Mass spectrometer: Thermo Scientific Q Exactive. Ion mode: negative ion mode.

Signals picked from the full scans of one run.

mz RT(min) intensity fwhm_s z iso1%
154.940 18.25 7.9e4 15 - -
140.963 18.25 7.0e4 21 - -
173.957 18.28 4.2e4 10 - -
94.951 18.31 4.1e4 6 - -
154.941 18.32 6.4e4 6 - -
140.964 18.32 5.8e4 6 - -
83.001 18.32 2.9e4 6 - -
155.064 18.42 6.0e4 5 - -
95.011 18.42 4.2e4 5 - -
154.941 18.44 5.9e4 4 - -
173.957 18.46 4.0e4 5 - -
141.071 18.48 6.0e4 13 - -
83.049 18.49 3.5e4 7 - -
96.977 18.50 1.5e5 71 - -
94.951 18.51 5.9e4 21 - -
155.064 18.56 6.6e4 6 - -
95.010 18.56 5.6e4 6 - -
248.973 18.57 5.2e4 53 - -
173.957 18.59 3.4e4 44 - -
302.928 18.69 5.4e4 85 - -
276.932 18.71 9.2e4 106 - -
154.941 18.71 5.9e4 17 - -
94.951 18.71 5.3e4 17 - -
83.001 18.71 4.0e4 18 - -
155.064 18.75 6.0e4 30 - -
95.010 18.75 5.5e4 20 - -
301.932 18.84 2.9e4 89 - -
140.964 18.86 5.6e4 18 - -
258.921 18.92 5.5e4 95 - -
140.964 19.05 5.6e4 11 - -
141.070 19.15 6.9e4 5 - -
83.049 19.15 4.6e4 43 - -
154.941 19.18 4.7e4 9 - -
83.001 19.18 4.1e4 9 - -
94.951 19.18 3.6e4 9 - -
140.963 19.32 7.5e4 12 - -
141.071 19.36 7.7e4 6 - -
83.049 19.36 4.6e4 15 - -
140.963 19.49 8.2e4 8 - -
83.050 19.57 3.7e4 8 - -
155.064 19.59 3.9e4 19 - -
95.010 19.59 2.8e4 23 - -
141.070 19.60 6.9e4 3 - -
141.071 19.68 8.8e4 13 - -
141.071 19.75 8.8e4 3 - -
140.964 19.75 6.9e4 4 - -
155.064 19.75 3.2e4 4 - -
141.070 19.82 8.9e4 12 - -
140.963 19.87 9.4e4 8 - -
